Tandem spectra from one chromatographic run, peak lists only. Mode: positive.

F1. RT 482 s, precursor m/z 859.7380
801.686(999)
859.736(217)
184.073(168)

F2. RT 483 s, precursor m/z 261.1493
98.978(999)
99.977(354)
140.002(193)
140.998(65)

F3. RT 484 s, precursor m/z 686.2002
686.204(999)
391.283(750)
149.022(329)
279.157(296)
431.086(153)
429.093(105)
167.032(94)
205.087(71)
221.081(70)
341.009(65)
430.089(57)
343.016(51)
261.152(35)
342.013(31)

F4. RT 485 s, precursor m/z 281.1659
151.028(999)
150.026(738)
149.023(500)
281.165(261)
207.091(213)
206.088(91)
121.031(48)
205.088(35)
122.033(31)
123.032(31)
239.154(25)

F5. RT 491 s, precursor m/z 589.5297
589.535(999)
59.063(233)
370.364(85)
369.345(40)
587.636(33)
533.460(32)
571.542(20)
554.359(19)
59.091(10)
572.382(7)

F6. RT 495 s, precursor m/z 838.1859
779.612(999)
778.610(942)
654.616(615)
655.618(520)
838.186(272)

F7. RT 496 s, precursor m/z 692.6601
414.272(999)
413.264(579)
301.144(320)
302.150(155)
616.600(135)
302.133(116)
59.062(108)
674.644(86)
634.618(48)
413.312(38)
356.982(36)

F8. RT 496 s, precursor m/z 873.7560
815.700(999)
873.751(207)
184.073(117)

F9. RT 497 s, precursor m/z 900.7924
841.605(999)
900.793(735)
717.618(193)
815.698(87)
840.693(53)
837.683(46)
695.635(41)
829.724(41)
184.072(39)
842.726(35)
842.659(32)

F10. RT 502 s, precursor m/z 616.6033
616.599(999)
262.254(271)
581.541(250)
598.598(73)
342.311(40)
341.311(35)
280.265(34)
315.279(34)
313.277(32)
314.275(32)
250.253(30)
343.319(26)
248.234(25)
599.539(22)

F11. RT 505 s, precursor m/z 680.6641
680.666(999)
663.455(546)
607.390(168)
59.063(143)
551.329(109)
495.262(91)
381.299(90)
604.604(53)
603.536(30)
439.202(20)
409.331(19)
575.505(15)
622.610(12)
547.470(12)

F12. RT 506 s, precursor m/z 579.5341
301.142(999)
579.535(584)

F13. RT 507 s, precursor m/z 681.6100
664.458(999)
59.063(327)
608.393(210)
576.507(186)
552.330(126)
408.320(118)
496.268(118)
384.323(102)
605.606(96)
407.313(82)
382.307(81)
381.301(64)
383.318(61)
604.600(59)

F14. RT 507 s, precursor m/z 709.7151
709.715(999)
88.113(187)
604.600(121)
622.610(32)
264.266(12)
586.594(10)
622.638(10)
59.063(8)
586.566(6)
236.232(5)
608.380(5)
707.462(5)

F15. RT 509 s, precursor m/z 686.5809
391.283(999)
149.024(298)
279.156(279)
651.607(94)
408.312(85)
167.035(77)
598.497(77)
205.084(61)
668.606(61)
576.510(53)

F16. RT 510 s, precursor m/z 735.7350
735.731(999)
88.114(179)
630.617(134)
648.641(57)
184.075(30)
264.272(24)
339.289(23)
262.260(18)
575.434(17)
718.536(15)
718.741(15)
357.967(13)
185.076(11)
718.682(11)

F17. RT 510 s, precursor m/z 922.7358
644.594(999)
922.737(966)
837.688(121)
301.140(40)
840.711(22)

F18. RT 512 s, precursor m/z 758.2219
758.222(999)
184.073(282)
281.050(114)
503.107(92)
429.090(65)
341.017(52)
415.037(42)
355.071(36)
221.084(26)
326.965(11)
147.065(11)
207.031(11)

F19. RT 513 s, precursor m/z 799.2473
799.247(999)
184.073(307)
391.283(158)
392.290(144)
59.062(56)
149.024(42)
670.633(33)
781.668(32)
337.271(25)
636.608(22)
739.433(20)
670.610(19)
782.585(17)
338.272(17)

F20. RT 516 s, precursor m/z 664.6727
664.669(999)
646.638(332)
608.393(325)
552.331(234)
496.269(203)
495.264(87)
59.063(69)
551.327(61)
440.208(57)
279.284(47)
607.393(44)
629.538(43)
439.204(35)
278.285(34)

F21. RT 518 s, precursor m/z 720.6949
720.699(999)
579.536(128)
59.063(48)
644.640(29)
703.674(28)
619.618(20)
369.354(14)
335.224(10)
633.631(10)
184.070(9)
88.113(9)
662.652(8)
579.586(6)
718.257(6)

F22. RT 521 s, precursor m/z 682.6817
665.462(999)
682.683(801)
609.397(228)
619.617(135)
553.343(91)
658.617(89)
497.268(80)
552.339(75)
608.393(73)
496.257(62)
59.063(52)
647.590(48)
664.464(43)
369.354(42)

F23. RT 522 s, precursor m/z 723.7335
723.734(999)
663.455(288)
88.113(165)
618.616(113)
607.398(65)
636.627(64)
370.360(49)
369.359(44)
495.261(44)
551.325(34)
608.563(27)
600.622(22)
264.266(15)
688.594(15)

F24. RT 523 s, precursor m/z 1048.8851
658.611(999)
1048.889(484)
413.265(106)
988.534(35)
866.738(25)

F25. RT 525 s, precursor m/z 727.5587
727.566(999)
686.435(75)
359.218(47)
88.113(21)
524.477(20)
449.359(20)
197.080(14)
725.252(14)
642.624(9)
668.476(7)
523.482(6)
642.583(5)

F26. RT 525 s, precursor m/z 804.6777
804.681(999)
414.269(151)
413.267(136)
184.073(105)
621.484(48)
745.491(39)
801.992(10)
744.633(9)
786.675(7)
599.512(7)
744.447(7)
663.628(6)
744.497(5)

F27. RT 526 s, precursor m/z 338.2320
59.062(999)
60.066(205)
60.084(192)
280.101(104)
149.020(101)
321.312(67)
257.219(53)
296.152(43)
280.092(42)
191.106(34)
97.100(33)
279.170(28)
149.132(20)

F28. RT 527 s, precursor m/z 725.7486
725.746(999)
88.113(165)
357.205(100)
638.661(70)
665.457(67)
666.482(51)
59.062(49)
542.489(48)
666.501(42)
708.528(34)
620.642(30)
609.410(29)
638.639(27)
707.552(19)

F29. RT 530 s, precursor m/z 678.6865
678.685(999)
660.666(169)
580.533(143)
59.062(78)
660.636(71)
661.448(61)
661.470(48)
642.662(37)
293.308(37)
672.633(28)
292.299(25)
672.608(21)
660.583(16)
133.088(15)

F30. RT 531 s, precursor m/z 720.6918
720.693(999)
579.535(454)
561.491(136)
369.352(104)
703.584(66)
547.476(62)
461.364(60)
703.671(51)
310.314(44)
423.349(44)
184.074(43)
71.061(38)
660.616(38)
282.286(33)

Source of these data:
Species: Homo sapiens
Sample: material: plasma; method: reversed-phase LC-MS positive mode QTOF; clinical group: diabetic; neuropathy: present
Study: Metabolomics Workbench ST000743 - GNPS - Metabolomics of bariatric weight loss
